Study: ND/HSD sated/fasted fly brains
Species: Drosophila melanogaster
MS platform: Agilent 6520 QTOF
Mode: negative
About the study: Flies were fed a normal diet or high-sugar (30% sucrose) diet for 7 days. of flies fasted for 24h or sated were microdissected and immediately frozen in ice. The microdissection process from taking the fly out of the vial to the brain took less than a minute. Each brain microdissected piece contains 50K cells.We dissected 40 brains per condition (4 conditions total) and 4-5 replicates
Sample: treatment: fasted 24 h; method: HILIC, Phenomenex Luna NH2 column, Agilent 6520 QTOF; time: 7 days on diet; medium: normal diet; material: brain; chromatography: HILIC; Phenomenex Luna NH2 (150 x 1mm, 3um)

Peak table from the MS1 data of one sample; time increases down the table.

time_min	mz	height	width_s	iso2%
6.65	208.933	1.4e3	13	-
6.65	741.525	1.0e3	36	-
6.65	177.040	9.9e2	15	-
6.67	174.953	1.5e3	6	-
6.70	232.027	8.3e2	52	-
6.73	364.102	7.2e2	13	-
6.75	174.955	1.7e3	43	-
6.75	456.171	1.6e3	51	-
6.75	115.066	1.5e3	12	-
6.77	253.215	1.4e3	24	-
6.77	233.046	1.3e3	11	-
6.77	280.260	9.4e2	9	-
6.78	241.217	1.1e3	9	-
6.80	208.935	1.6e3	11	-
6.80	282.083	7.3e2	19	-
6.82	343.114	1.1e3	38	-
6.82	270.883	1.0e3	11	-
6.83	286.912	1.1e3	17	-
6.85	285.046	9.8e2	41	-
6.85	221.065	9.2e2	16	-
6.85	293.177	7.9e2	16	-
6.87	233.044	1.3e3	76	-
6.87	120.037	1.0e3	18	-
6.87	417.071	8.1e2	17	-
6.88	279.231	7.7e2	31	-
6.88	254.962	7.1e2	8	-
6.90	435.083	8.7e2	22	-
6.90	205.158	7.6e2	24	-
6.90	280.264	7.1e2	23	-
6.90	122.967	7.0e2	9	-
6.92	285.100	2.0e3	14	-
6.92	138.941	1.0e3	71	-
6.93	156.948	1.4e3	126	-
6.93	148.044	1.3e3	44	-
6.95	210.921	1.5e3	36	-
6.97	243.049	1.7e3	75	-
6.98	380.086	1.5e3	37	-
7.00	399.065	9.5e2	26	-
7.00	241.213	7.5e2	6	-
7.02	185.154	2.4e3	45	-
7.03	221.068	7.0e2	29	-
7.05	423.103	1.1e3	11	-
7.05	285.049	8.6e2	5	-
7.05	177.035	7.1e2	9	-
7.07	254.903	8.9e2	39	-
7.07	435.080	7.1e2	20	-
7.08	259.022	9.2e2	14	-
7.10	385.075	7.7e2	18	-
7.13	235.180	9.3e2	52	-
7.15	115.072	1.1e3	25	-
7.15	192.903	1.1e3	44	-
7.15	421.042	7.1e2	5	-
7.15	399.071	7.0e2	12	-
7.17	261.057	1.4e3	32	-
7.17	233.924	7.8e2	12	-
7.18	228.204	8.0e2	25	-
7.21	134.972	1.1e3	59	-
7.21	186.974	7.3e2	54	-
7.26	247.044	2.1e3	18	-
7.26	270.880	1.1e3	21	-
7.26	730.568	7.1e2	47	-
7.28	343.262	7.0e2	11	-
7.35	285.046	8.6e2	5	-
7.36	741.528	8.9e2	41	-
7.38	285.099	1.8e3	191	-
7.38	249.029	1.6e3	13	-
7.38	179.057	1.3e3	14	-
7.38	176.928	1.2e3	103	-
7.38	292.891	1.0e3	35	-
7.38	193.056	9.1e2	7	-
7.38	293.176	7.5e2	23	-
7.40	177.040	1.0e3	11	-
7.40	209.069	7.1e2	21	-
7.46	210.922	1.8e3	38	-
7.46	270.882	1.2e3	18	-
7.50	340.231	1.6e3	23	-
7.50	285.046	9.6e2	5	-
7.50	150.935	7.6e2	45	-
7.53	254.958	9.7e2	45	-
7.65	138.018	7.4e2	36	-
7.65	243.045	6.9e2	4	-
7.66	254.903	8.2e2	8	-
7.68	119.976	9.6e2	30	-
7.68	281.250	8.6e2	31	-
7.70	172.142	1.3e3	14	-
7.70	192.899	7.9e2	7	-
7.70	122.967	7.1e2	35	-
7.71	256.235	8.0e2	7	-
7.73	210.922	1.8e3	10	-
7.73	254.908	8.6e2	13	-
7.75	983.998	1.2e3	35	-
7.75	1034.988	8.6e2	13	-
7.75	285.043	7.3e2	14	-
7.76	249.031	1.3e3	31	-
7.76	115.073	1.2e3	12	-
7.76	119.974	7.2e2	18	-
7.80	212.073	7.5e2	36	-
7.80	234.921	7.4e2	47	-
7.80	228.205	7.0e2	15	-
7.83	285.047	8.9e2	7	-
7.83	129.093	7.1e2	7	-
7.85	256.236	8.2e2	12	-
7.86	292.888	1.2e3	15	-
7.86	270.880	1.2e3	37	-
7.86	741.524	8.8e2	53	-
7.91	254.961	7.2e2	16	-
7.95	193.054	1.5e3	46	-
7.95	249.033	1.3e3	16	-
7.95	283.987	8.4e2	16	-
7.95	254.956	7.9e2	31	-
7.96	129.094	7.9e2	10	-
7.98	199.169	1.1e3	69	-
8.00	156.949	1.5e3	44	-
8.00	235.181	9.3e2	53	-
8.05	180.032	1.0e3	11	-
8.06	124.991	7.9e2	17	-
8.08	378.084	8.1e2	9	-
8.10	114.925	7.7e2	10	-
8.11	230.985	7.9e2	4	-
8.16	285.042	9.6e2	7	-
8.18	281.247	9.0e2	16	-
8.18	233.926	7.1e2	8	-
8.20	88.040	1.0e3	47	-
8.21	267.073	2.2e3	10	-
8.21	171.012	7.0e2	6	-
8.23	716.522	1.0e3	40	-
8.25	206.009	1.6e3	38	-
8.26	171.010	1.1e3	14	-
8.26	122.969	7.2e2	7	-
8.28	199.070	7.9e2	23	-
8.30	138.942	1.1e3	55	-
8.33	207.011	2.2e3	13	-
8.35	337.211	1.2e3	16	-
8.35	177.039	1.0e3	48	-
8.36	258.922	1.2e3	7	-
8.38	270.883	1.2e3	6	-
8.40	128.032	8.2e2	49	-
8.40	152.935	7.9e2	27	-
8.41	285.048	9.6e2	20	-
8.43	156.951	1.5e3	8	-
8.43	281.250	1.2e3	39	-
8.45	337.215	1.4e3	9	-
8.45	256.236	1.0e3	20	-
8.45	1030.007	7.0e2	5	-
8.46	233.044	1.4e3	83	-
8.48	170.043	8.0e2	44	-
8.53	285.044	7.5e2	8	-
8.55	155.946	1.9e3	99	-
8.55	254.906	1.4e3	39	-
8.56	286.911	1.9e3	111	-
8.56	110.975	1.6e3	11	-
8.56	134.973	1.0e3	63	-
8.56	114.926	7.5e2	43	-
8.56	285.047	7.2e2	9	-
8.58	258.920	1.6e3	112	-
8.58	176.928	1.4e3	16	-
8.58	292.890	1.3e3	41	-
8.58	857.518	7.7e2	61	-
8.60	156.950	1.8e3	35	-
8.60	336.897	1.6e3	177	-
8.60	186.973	1.0e3	12	-
8.60	235.180	8.2e2	46	-
8.61	210.924	2.2e3	58	-
8.61	121.030	8.7e2	24	-
8.61	133.991	7.6e2	9	-
8.63	193.054	1.4e3	61	-
8.63	132.936	1.3e3	160	-
8.63	254.961	8.1e2	9	-
8.65	192.903	1.2e3	45	-
8.65	120.039	1.0e3	8	-
8.66	983.995	2.4e3	7	-
8.66	1000.921	2.2e3	12	-
8.66	691.974	1.4e3	36	-
8.66	1031.979	1.1e3	17	-
8.66	794.008	8.8e2	9	-
8.68	539.138	1.0e3	29	-
8.68	112.984	8.1e2	33	-
8.70	247.046	2.4e3	18	-
8.70	173.957	2.3e3	163	-
8.70	288.909	1.3e3	36	-
8.70	176.929	1.3e3	31	-
8.70	254.906	1.2e3	27	-
8.70	285.043	9.0e2	24	-
8.70	209.067	8.7e2	35	-
8.71	174.954	1.8e3	128	-
8.71	233.924	1.0e3	37	-
8.71	204.912	9.3e2	25	-
8.73	809.942	7.3e2	7	-
8.75	599.317	2.4e3	13	-
8.75	270.881	1.5e3	42	-
8.75	98.952	1.4e3	74	-
8.75	135.031	9.4e2	29	-
8.76	155.947	1.3e3	33	-
8.76	234.919	7.7e2	9	-
8.78	233.043	1.3e3	9	-
8.78	137.025	6.9e2	6	-
8.80	233.046	1.4e3	34	-
8.81	585.338	1.5e3	13	-
8.81	318.096	1.2e3	39	-
8.83	256.238	7.7e2	11	-
8.83	352.083	6.9e2	15	-
8.85	289.065	7.0e2	11	-
8.88	61.989	1.4e3	18	-
8.88	842.590	7.9e2	15	56
8.91	598.306	2.5e3	16	-
8.91	313.929	1.1e3	16	-
8.93	171.006	1.3e3	32	-
8.93	405.099	7.3e2	30	-
8.96	242.080	1.4e3	39	-
8.96	617.272	1.1e3	13	-
9.00	258.925	7.4e2	8	-
9.01	210.917	1.6e3	6	-
9.01	838.556	9.7e2	9	-
9.03	316.116	2.1e3	37	-
9.03	836.541	1.4e3	11	-
9.03	134.971	8.5e2	13	-
9.05	834.520	8.8e2	11	-
9.05	188.939	8.7e2	51	-
9.05	177.037	7.9e2	10	-
9.05	150.936	7.3e2	17	-
9.06	774.557	1.1e3	5	-
9.06	834.531	8.6e2	8	-
9.06	161.044	7.1e2	6	-
9.08	132.937	1.0e3	10	-
9.10	286.908	7.6e2	9	-
9.11	770.532	2.0e3	13	-
9.11	281.251	1.0e3	10	-
9.11	258.921	8.2e2	17	-
9.11	827.493	7.3e2	12	-
9.13	571.286	2.1e3	19	-
9.13	800.546	1.2e3	10	-
9.13	156.948	1.1e3	32	-
9.13	134.974	9.1e2	11	-
9.15	247.048	1.4e3	10	-
9.15	280.986	7.0e2	21	-
9.16	392.765	9.1e2	8	-
9.16	848.496	7.7e2	13	-
9.16	566.243	7.6e2	12	-
9.18	699.496	1.9e3	14	29
9.21	844.482	1.1e3	13	97
9.23	774.530	1.4e3	8	-
9.25	185.152	7.0e2	11	-
9.26	697.480	1.8e3	13	-
9.26	121.030	9.4e2	26	-
9.28	842.465	1.1e3	12	-
9.30	174.954	8.9e2	8	-
9.31	772.517	2.2e3	12	-
9.31	227.201	1.9e3	19	-
9.31	281.248	1.3e3	32	-
9.31	235.180	1.3e3	30	-
9.31	253.217	8.4e2	56	-
9.31	241.217	7.3e2	19	-
9.36	695.464	2.3e3	10	-
9.36	860.437	7.4e2	13	-
9.38	842.455	1.1e3	12	-
9.38	202.049	9.8e2	30	-
9.38	760.751	8.6e2	12	-
9.38	390.740	7.4e2	11	-
9.40	199.170	1.1e3	40	-
9.40	279.232	9.8e2	19	-
9.40	256.235	8.3e2	39	-
9.41	770.505	1.7e3	16	-
9.43	840.445	1.3e3	17	-
9.46	691.433	1.6e3	11	-
9.46	768.478	9.0e2	5	-
9.46	277.214	8.2e2	6	-
9.48	210.919	1.1e3	5	-
9.50	816.424	2.5e3	15	-
9.50	838.437	1.1e3	15	-
9.50	120.039	7.2e2	40	-
9.51	794.441	9.5e2	13	-
9.51	795.438	8.5e2	13	-
9.55	796.447	1.1e3	14	-
9.56	776.450	1.5e3	15	-
9.56	824.477	9.1e2	19	-
9.60	258.920	1.1e3	36	-
9.60	325.020	7.9e2	15	-
9.60	135.970	7.4e2	26	-
9.61	199.167	8.2e2	10	-
9.63	729.452	9.2e2	11	-
9.63	177.039	8.1e2	35	-
9.65	336.898	1.1e3	20	-
9.65	695.309	7.9e2	10	-
9.65	285.047	7.2e2	5	-
9.66	233.045	1.2e3	28	-
9.66	193.053	1.2e3	66	-
9.66	270.880	8.6e2	22	-
9.68	728.449	1.8e3	12	-
9.68	134.973	1.0e3	30	-
9.70	288.908	1.3e3	30	-
9.71	204.911	7.1e2	30	-
9.73	258.922	1.2e3	12	-
9.73	254.905	1.0e3	23	-
9.73	161.041	8.8e2	20	-
9.75	233.923	1.4e3	27	-
9.75	138.943	9.9e2	10	-
9.76	247.044	2.3e3	10	-
9.76	234.924	1.1e3	19	-
9.76	152.936	7.5e2	30	-
9.78	341.110	8.3e2	23	-
9.80	210.923	1.8e3	29	-
9.80	728.557	1.1e3	47	-
9.80	541.134	8.2e2	30	-
9.81	176.928	1.0e3	30	-
9.83	188.938	9.8e2	24	-
9.83	383.119	7.0e2	33	-
9.85	292.889	1.5e3	31	-
9.86	539.137	2.3e3	26	-
9.86	247.043	2.1e3	81	-
9.86	254.958	1.1e3	31	-
9.86	234.919	1.0e3	15	-
9.86	325.017	9.6e2	13	-
9.86	364.887	7.4e2	20	-
9.88	98.951	1.3e3	28	-
9.88	121.029	9.5e2	72	-
9.88	310.900	7.8e2	20	-
9.88	740.522	7.0e2	72	-
9.90	405.102	1.0e3	24	-
9.90	270.886	9.5e2	19	-
9.90	129.091	7.4e2	12	-
9.96	335.923	7.6e2	10	-
9.96	466.122	6.9e2	28	-
10.00	288.906	8.9e2	20	-
10.00	336.902	7.5e2	22	-
10.03	628.176	2.1e3	22	-
10.03	322.040	8.4e2	18	-
10.03	253.018	7.4e2	99	-
10.05	199.170	1.0e3	60	-
10.06	210.924	1.1e3	9	-
10.08	418.000	1.9e3	16	-
10.08	376.960	1.1e3	12	-
10.08	177.040	7.7e2	10	-
10.08	392.941	7.3e2	20	-
10.10	241.977	1.7e3	30	-
10.10	181.967	1.4e3	13	-
10.10	499.051	8.9e2	10	-
10.10	310.995	7.8e2	22	-
10.10	292.984	7.2e2	25	-
10.10	177.036	6.9e2	14	-
10.11	319.952	1.3e3	14	-
10.11	79.958	7.1e2	22	-
10.13	375.948	2.2e3	24	-
10.13	521.034	1.3e3	11	-
10.13	433.974	9.2e2	16	-
10.13	414.055	8.7e2	12	-
10.13	180.063	8.1e2	9	-
10.15	163.999	2.4e3	21	-
10.16	181.965	1.6e3	24	-
10.16	543.014	8.2e2	15	-
10.18	297.972	1.4e3	20	-
10.18	904.987	8.0e2	11	-
10.21	319.953	1.3e3	12	-
10.21	254.961	8.0e2	11	-
10.25	742.537	9.3e2	75	-
10.25	233.044	7.9e2	5	-
10.28	889.961	9.4e2	20	-
10.30	335.930	8.7e2	22	-
10.31	325.018	8.3e2	26	-
10.33	890.969	1.7e3	23	-
10.33	984.003	8.9e2	11	-
10.35	176.926	9.2e2	13	-
10.38	876.953	2.4e3	16	-
10.38	131.082	1.5e3	19	-
10.40	171.138	1.2e3	104	-
10.40	184.058	8.8e2	24	-
10.41	875.944	1.3e3	23	-
10.41	220.025	8.4e2	18	-
10.41	152.936	8.0e2	21	-
10.41	862.930	7.3e2	8	-
10.43	258.922	9.5e2	44	-
10.45	177.039	8.2e2	20	-
10.48	210.919	1.3e3	7	-
10.48	176.929	1.1e3	15	-
10.48	787.530	9.1e2	17	-
10.48	254.961	8.0e2	13	-
10.48	726.542	7.1e2	46	-
10.50	188.938	1.2e3	13	-
10.50	118.050	1.1e3	24	-
10.50	184.061	9.7e2	7	-
10.51	285.099	1.4e3	53	-
10.53	192.902	8.8e2	56	-
10.55	208.070	9.4e2	65	-
10.55	234.920	8.7e2	10	-
10.56	122.967	1.3e3	36	-
10.56	877.446	7.1e2	9	-
10.58	292.060	1.3e3	14	-
10.58	254.958	1.2e3	24	-
10.58	249.033	1.2e3	7	-
10.60	210.921	1.3e3	17	-
10.60	203.019	9.4e2	12	-
10.61	233.046	1.0e3	46	-
10.61	273.008	7.0e2	33	-
10.61	223.012	6.9e2	5	-
10.63	183.016	1.7e3	13	-
10.65	188.937	8.6e2	7	-
10.66	313.112	1.6e3	17	-
10.66	193.052	7.9e2	12	-
10.66	319.028	7.4e2	18	-
10.68	292.058	9.6e2	12	-
10.71	128.037	1.3e3	14	-
